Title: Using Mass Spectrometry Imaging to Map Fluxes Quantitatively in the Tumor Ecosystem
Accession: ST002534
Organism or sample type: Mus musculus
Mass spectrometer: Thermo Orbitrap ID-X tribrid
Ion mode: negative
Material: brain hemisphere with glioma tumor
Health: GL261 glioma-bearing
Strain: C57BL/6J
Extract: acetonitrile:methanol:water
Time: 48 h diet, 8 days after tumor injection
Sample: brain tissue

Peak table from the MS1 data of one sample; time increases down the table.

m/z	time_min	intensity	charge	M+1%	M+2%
242.052	7.50	8.8e3	-	-	-
205.035	7.50	8.0e3	1	9	-
92.022	7.50	5.8e3	-	-	-
145.062	7.50	2.7e3	-	-	-
80.965	7.50	2.7e3	-	-	-
543.031	7.50	2.5e3	-	-	-
221.012	7.50	2.3e3	-	-	-
111.020	7.50	2.2e3	-	-	-
467.035	7.50	2.1e3	-	-	-
314.890	7.50	2.0e3	-	-	-
503.162	7.50	1.9e3	-	-	-
294.915	7.50	1.8e3	-	-	-
217.989	7.50	1.8e3	-	-	-
152.986	7.50	1.8e3	-	-	-
565.013	7.50	1.8e3	-	-	-
190.055	7.50	1.7e3	-	-	-
113.024	7.50	1.4e3	-	-	-
396.854	7.50	1.4e3	-	-	-
629.135	7.53	9.5e3	1	19	-
100.986	7.53	6.1e3	-	-	-
191.020	7.53	5.3e3	-	-	-
117.929	7.53	5.2e3	-	-	-
312.891	7.53	5.1e3	-	-	-
180.952	7.53	4.3e3	-	-	-
99.020	7.53	3.0e3	-	-	-
121.041	7.53	2.6e3	-	-	-
90.971	7.53	2.0e3	-	-	-
93.009	7.53	2.0e3	-	-	-
218.911	7.53	1.8e3	-	-	-
253.924	7.53	1.6e3	-	-	-
118.927	7.53	1.5e3	-	-	-
154.947	7.56	2.5e4	-	-	-
289.033	7.56	2.4e4	1	8	-
88.040	7.56	1.1e4	-	-	-
168.991	7.56	7.2e3	-	-	-
75.962	7.56	6.4e3	-	-	-
105.936	7.56	4.5e3	-	-	-
102.056	7.56	4.4e3	-	-	-
196.929	7.56	4.3e3	-	-	-
77.970	7.56	3.8e3	-	-	-
158.944	7.56	3.2e3	-	-	-
166.957	7.56	3.0e3	-	-	-
159.965	7.56	2.2e3	-	-	-
260.125	7.56	1.9e3	-	-	-
82.030	7.56	1.8e3	-	-	-
387.010	7.56	1.8e3	-	-	-
115.040	7.56	1.8e3	-	-	-
109.041	7.56	1.8e3	-	-	-
90.010	7.56	1.4e3	-	-	-
235.954	7.60	2.2e4	-	-	-
134.047	7.60	2.0e4	1	4	-
95.980	7.60	1.6e4	1	15	-
166.054	7.60	1.5e4	-	-	-
241.012	7.60	1.2e4	-	-	-
96.977	7.60	1.2e4	-	-	-
92.022	7.60	7.2e3	-	-	-
535.038	7.60	6.7e3	-	-	-
88.988	7.60	5.5e3	-	-	-
178.051	7.60	4.9e3	-	-	-
231.135	7.60	4.5e3	-	-	-
319.037	7.60	4.3e3	-	-	-
130.087	7.60	4.0e3	-	-	-
136.962	7.60	2.9e3	-	-	-
78.967	7.60	2.7e3	-	-	-
125.900	7.60	2.5e3	-	-	-
114.934	7.60	2.5e3	-	-	-
170.997	7.60	2.4e3	-	-	-
256.896	7.60	2.1e3	-	-	-
348.912	7.60	1.9e3	-	-	-
246.968	7.60	1.8e3	-	-	-
115.076	7.60	1.8e3	-	-	-
360.993	7.60	1.6e3	-	-	-
278.975	7.60	1.5e3	-	-	-
193.035	7.63	2.1e4	1	5	-
319.043	7.63	9.0e3	-	-	-
256.236	7.63	7.1e3	1	11	-
96.960	7.63	6.9e3	-	-	-
157.123	7.63	6.6e3	-	-	-
83.025	7.63	6.4e3	-	-	-
123.902	7.63	5.9e3	-	-	-
266.088	7.63	5.8e3	-	-	-
243.042	7.63	5.6e3	-	-	-
276.980	7.63	4.8e3	-	-	-
685.006	7.63	4.7e3	-	-	-
149.045	7.63	4.5e3	-	-	-
330.902	7.63	4.2e3	-	-	-
144.975	7.63	4.1e3	-	-	-
91.040	7.63	3.6e3	-	-	-
274.141	7.63	3.5e3	-	-	-
155.947	7.63	3.2e3	-	-	-
87.003	7.63	2.9e3	-	-	-
116.072	7.63	2.6e3	-	-	-
236.953	7.63	2.5e3	-	-	-
198.954	7.63	2.3e3	-	-	-
122.967	7.63	2.1e3	-	-	-
663.024	7.63	2.1e3	-	-	-
232.990	7.63	1.9e3	-	-	-
129.056	7.63	1.9e3	-	-	-
94.001	7.63	1.7e3	-	-	-
135.045	7.63	1.4e3	-	-	-
221.030	7.66	1.7e4	-	-	-
587.030	7.66	1.6e4	1	17	-
149.046	7.66	5.3e3	-	-	-
154.966	7.66	3.4e3	-	-	-
609.011	7.66	2.9e3	-	-	-
111.020	7.66	2.4e3	-	-	-
131.035	7.66	2.3e3	-	-	-
282.522	7.66	2.1e3	-	-	-
169.098	7.66	1.4e3	-	-	-
179.020	7.69	1.9e4	-	-	-
282.020	7.69	1.4e4	-	-	-
191.020	7.69	8.7e3	-	-	-
116.927	7.69	6.6e3	-	-	-
93.000	7.69	5.1e3	-	-	-
154.062	7.69	4.5e3	-	-	-
255.229	7.69	3.8e3	-	-	-
117.019	7.69	3.4e3	-	-	-
112.050	7.69	3.3e3	-	-	-
565.022	7.69	2.9e3	-	-	-
253.217	7.69	2.7e3	-	-	-
130.051	7.69	2.1e3	-	-	-
267.072	7.69	1.5e3	-	-	-
341.108	7.69	1.5e3	-	-	-
283.264	7.73	2.0e4	1	17	-
460.028	7.73	1.3e4	-	-	-
362.040	7.73	1.2e4	-	-	-
180.522	7.73	1.1e4	2	12	-
175.036	7.73	7.1e3	-	-	-
425.081	7.73	6.0e3	-	-	-
96.960	7.73	5.8e3	-	-	-
272.883	7.73	4.9e3	-	-	-
289.115	7.73	4.7e3	-	-	-
747.091	7.73	4.5e3	-	-	-
538.016	7.73	3.0e3	-	-	-
519.995	7.73	2.8e3	-	-	-
665.213	7.73	2.0e3	-	-	-
427.997	7.73	2.0e3	-	-	-
259.013	7.73	1.7e3	-	-	-
90.513	7.73	1.6e3	-	-	-
185.082	7.73	1.5e3	-	-	-
156.946	7.76	2.2e4	-	-	-
166.054	7.76	1.5e4	-	-	-
440.028	7.76	9.7e3	1	13	-
725.110	7.76	8.2e3	1	23	-
482.010	7.76	7.5e3	-	-	-
406.015	7.76	6.8e3	-	-	-
195.906	7.76	6.3e3	-	-	-
93.019	7.76	4.1e3	-	-	-
121.029	7.76	3.6e3	-	-	-
147.030	7.76	3.2e3	-	-	-
138.970	7.76	3.1e3	-	-	-
282.084	7.76	3.1e3	-	-	-
400.007	7.76	2.3e3	-	-	-
503.991	7.76	2.2e3	-	-	-
93.035	7.76	1.6e3	-	-	-
114.020	7.76	1.6e3	-	-	-
102.020	7.76	1.5e3	-	-	-
232.925	7.79	5.4e3	-	-	-
85.030	7.79	4.1e3	-	-	-
116.035	7.79	3.0e3	-	-	-
78.967	7.79	2.9e3	-	-	-
114.056	7.79	2.0e3	-	-	-
462.010	7.79	1.8e3	-	-	-
188.939	7.79	1.7e3	-	-	-
239.140	7.79	1.6e3	-	-	-
274.906	7.79	1.4e3	-	-	-
157.123	7.82	6.4e3	-	-	-
98.025	7.82	5.4e3	-	-	-
536.070	7.82	4.4e3	-	-	-
80.965	7.82	3.4e3	-	-	-
330.960	7.82	3.3e3	-	-	-
173.957	7.82	3.3e3	-	-	-
160.949	7.82	2.7e3	-	-	-
294.179	7.82	2.2e3	-	-	-
227.202	7.82	1.7e3	-	-	-
176.929	7.82	1.6e3	-	-	-
224.916	7.82	1.6e3	-	-	-
171.103	7.82	1.6e3	-	-	-
79.957	7.82	1.5e3	-	-	-
87.009	7.85	9.2e3	-	-	-
75.009	7.85	6.6e3	-	-	-
194.940	7.85	4.2e3	-	-	-
170.991	7.85	3.6e3	-	-	-
665.215	7.85	3.1e3	-	-	-
122.967	7.85	3.0e3	-	-	-
158.944	7.85	3.0e3	-	-	-
136.962	7.85	2.5e3	-	-	-
168.981	7.85	2.4e3	-	-	-
110.025	7.85	1.5e3	-	-	-
80.975	7.85	1.5e3	-	-	-
118.997	7.89	1.0e4	-	-	-
265.020	7.89	6.5e3	-	-	-
252.983	7.89	6.3e3	-	-	-
166.957	7.89	6.0e3	-	-	-
196.939	7.89	5.7e3	-	-	-
102.056	7.89	4.4e3	-	-	-
424.977	7.89	3.9e3	-	-	-
91.040	7.89	3.1e3	-	-	-
480.973	7.89	2.4e3	-	-	-
251.987	7.89	1.8e3	-	-	-
323.028	7.89	1.7e3	-	-	-
241.060	7.92	1.4e4	-	-	-
281.004	7.92	9.0e3	-	-	-
209.030	7.92	8.4e3	-	-	-
83.025	7.92	7.2e3	-	-	-
173.009	7.92	6.4e3	-	-	-
90.971	7.92	5.2e3	-	-	-
356.999	7.92	3.1e3	-	-	-
297.070	7.92	2.5e3	-	-	-
263.041	7.92	2.3e3	-	-	-
142.051	7.92	2.2e3	-	-	-
276.932	7.92	2.1e3	-	-	-
302.986	7.92	2.0e3	-	-	-
91.030	7.92	1.8e3	-	-	-
96.009	7.92	1.8e3	-	-	-
87.045	7.92	1.8e3	-	-	-
414.978	7.92	1.8e3	-	-	-
378.981	7.92	1.7e3	-	-	-
149.047	7.92	1.7e3	-	-	-
416.966	7.92	1.6e3	-	-	-
202.079	7.92	1.6e3	-	-	-
336.898	7.92	1.6e3	-	-	-
279.036	7.95	1.1e4	-	-	-
75.962	7.95	7.6e3	-	-	-
337.000	7.95	6.8e3	-	-	-
88.987	7.95	4.5e3	-	-	-
187.025	7.95	2.6e3	-	-	-
116.959	7.95	2.5e3	-	-	-
243.062	7.95	2.1e3	-	-	-
527.971	7.98	2.5e4	1	9	-
426.022	7.98	1.6e4	1	7	-
527.958	7.98	1.2e4	1	25	15
252.491	7.98	9.4e3	-	-	-
134.047	7.98	9.0e3	-	-	-
549.953	7.98	6.6e3	-	-	-
123.902	7.98	5.6e3	-	-	-
263.475	7.98	4.1e3	-	-	-
603.966	7.98	3.3e3	-	-	-
583.965	7.98	3.2e3	-	-	-
143.915	7.98	3.1e3	-	-	-
261.073	7.98	3.1e3	-	-	-
543.935	7.98	3.1e3	-	-	-
317.099	7.98	2.9e3	-	-	-
625.947	7.98	2.8e3	-	-	-
281.052	7.98	2.7e3	-	-	-
96.985	7.98	2.5e3	-	-	-
107.934	7.98	2.3e3	-	-	-
565.954	7.98	2.3e3	-	-	-
111.020	7.98	2.2e3	-	-	-
134.017	7.98	2.1e3	-	-	-
97.041	7.98	2.1e3	-	-	-
349.054	7.98	2.0e3	-	-	-
549.939	7.98	1.9e3	-	-	-
99.009	7.98	1.9e3	-	-	-
516.974	7.98	1.8e3	-	-	-
156.946	8.02	2.4e4	-	-	-
112.052	8.02	2.3e4	-	-	-
166.054	8.02	1.8e4	1	9	-
112.986	8.02	1.6e4	-	-	-
126.905	8.02	1.6e4	-	-	-
262.963	8.02	1.2e4	-	-	-
742.068	8.02	1.1e4	1	27	-
100.986	8.02	1.1e4	-	-	-
237.125	8.02	5.3e3	-	-	-
270.812	8.02	5.2e3	-	-	-
105.936	8.02	4.7e3	-	-	-
99.020	8.02	4.4e3	-	-	-
93.019	8.02	4.3e3	-	-	-
281.249	8.02	4.1e3	1	16	-
74.025	8.02	4.1e3	-	-	-
148.040	8.02	3.8e3	-	-	-
188.939	8.02	3.2e3	-	-	-
184.984	8.02	3.2e3	-	-	-
340.940	8.02	3.1e3	-	-	-
162.982	8.02	3.0e3	-	-	-
309.507	8.02	3.0e3	-	-	-
116.072	8.02	2.6e3	-	-	-
313.931	8.02	2.4e3	-	-	-
113.036	8.02	2.1e3	-	-	-
228.932	8.02	2.1e3	-	-	-
118.942	8.02	1.8e3	-	-	-
103.999	8.02	1.8e3	-	-	-
235.950	8.02	1.7e3	-	-	-
101.061	8.02	1.7e3	-	-	-
199.170	8.02	1.5e3	-	-	-
86.025	8.02	1.5e3	-	-	-
204.913	8.02	1.4e3	-	-	-
128.035	8.05	1.7e4	-	-	-
146.046	8.05	1.1e4	-	-	-
236.024	8.05	1.0e4	-	-	-
293.176	8.05	9.2e3	-	-	-
154.062	8.05	8.4e3	-	-	-
138.970	8.05	5.8e3	-	-	-
189.004	8.05	4.9e3	-	-	-
102.056	8.05	4.4e3	-	-	-
121.041	8.05	3.5e3	-	-	-
251.041	8.05	2.3e3	-	-	-
129.056	8.05	2.2e3	-	-	-
229.047	8.05	1.9e3	-	-	-
234.932	8.05	1.9e3	-	-	-
235.046	8.05	1.8e3	-	-	-
162.960	8.05	1.8e3	-	-	-
203.104	8.05	1.8e3	-	-	-
105.044	8.05	1.6e3	-	-	-
94.001	8.05	1.5e3	-	-	-
188.056	8.05	1.5e3	-	-	-
237.950	8.05	1.4e3	-	-	-
96.959	8.08	1.3e4	-	-	-
129.019	8.08	7.8e3	-	-	-
79.957	8.08	6.0e3	-	-	-
244.953	8.08	2.6e3	-	-	-
116.035	8.08	2.0e3	-	-	-
356.990	8.08	1.8e3	-	-	-
150.962	8.08	1.8e3	-	-	-
165.040	8.08	1.8e3	-	-	-
151.038	8.12	1.7e4	-	-	-
489.077	8.12	1.3e4	1	17	-
325.065	8.12	1.3e4	1	13	-
206.968	8.12	7.4e3	-	-	-
226.942	8.12	7.4e3	-	-	-
402.011	8.12	7.0e3	-	-	-
85.030	8.12	6.3e3	-	-	-
401.060	8.12	5.1e3	-	-	-
288.950	8.12	4.9e3	-	-	-
347.047	8.12	4.0e3	-	-	-
96.009	8.12	2.8e3	-	-	-
185.989	8.12	2.7e3	-	-	-
171.911	8.12	2.5e3	-	-	-
403.009	8.12	2.5e3	-	-	-
370.978	8.12	2.0e3	-	-	-
304.935	8.12	2.0e3	-	-	-
445.015	8.12	1.6e3	-	-	-
95.952	8.12	1.5e3	-	-	-
189.004	8.15	2.2e4	-	-	-
99.926	8.15	1.7e4	-	-	-
200.965	8.15	3.9e3	-	-	-
210.972	8.15	3.7e3	-	-	-
110.970	8.15	2.6e3	-	-	-
393.078	8.15	2.6e3	-	-	-
228.950	8.15	1.8e3	-	-	-
264.951	8.15	1.6e3	-	-	-
219.051	8.15	1.5e3	-	-	-
295.067	8.18	2.1e4	-	-	-
138.971	8.18	2.0e4	-	-	-
274.981	8.18	1.2e4	-	-	-
79.957	8.18	1.1e4	-	-	-
305.069	8.18	8.6e3	2	24	-
118.942	8.18	7.3e3	-	-	-
205.035	8.18	7.0e3	-	-	-
588.076	8.18	6.6e3	-	-	-
173.007	8.18	5.8e3	-	-	-
265.057	8.18	4.9e3	-	-	-
667.064	8.18	3.8e3	-	-	-
249.062	8.18	3.4e3	-	-	-
111.009	8.18	3.3e3	-	-	-
263.953	8.18	3.0e3	-	-	-
186.965	8.18	3.0e3	-	-	-
121.041	8.18	3.0e3	-	-	-
277.057	8.18	2.3e3	-	-	-
340.930	8.18	2.2e3	-	-	-
84.009	8.18	1.6e3	-	-	-
284.911	8.18	1.5e3	-	-	-
401.051	8.21	2.4e4	1	14	-
270.926	8.21	8.6e3	-	-	-
289.068	8.21	7.2e3	-	-	-
252.934	8.21	6.1e3	-	-	-
294.906	8.21	5.4e3	-	-	-
256.906	8.21	4.0e3	-	-	-
271.057	8.21	3.9e3	-	-	-
360.950	8.21	3.7e3	-	-	-
330.912	8.21	3.2e3	-	-	-
247.057	8.21	2.9e3	-	-	-
380.015	8.21	2.8e3	-	-	-
479.048	8.21	2.7e3	-	-	-
274.916	8.21	2.1e3	-	-	-
316.888	8.21	1.8e3	-	-	-
236.931	8.21	1.7e3	-	-	-
174.938	8.24	6.5e3	-	-	-
173.494	8.24	5.6e3	-	-	-
387.035	8.24	4.0e3	-	-	-
194.937	8.24	4.0e3	-	-	-
252.915	8.24	3.7e3	-	-	-
98.964	8.24	3.1e3	-	-	-
116.072	8.24	1.8e3	-	-	-
138.935	8.28	7.1e3	-	-	-
97.959	8.28	5.8e3	-	-	-
314.880	8.28	3.3e3	-	-	-
608.884	8.28	2.3e3	-	-	-
470.872	8.28	1.7e3	-	-	-
393.035	8.28	1.7e3	-	-	-
96.970	8.31	1.4e4	-	-	-
448.890	8.31	5.3e3	-	-	-
265.020	8.31	3.5e3	-	-	-
187.025	8.31	2.0e3	-	-	-
216.934	8.31	2.0e3	-	-	-
572.808	8.31	1.8e3	-	-	-
353.004	8.31	1.5e3	-	-	-
214.937	8.34	1.6e4	-	-	-
176.926	8.34	6.5e3	-	-	-
94.989	8.34	2.8e3	-	-	-
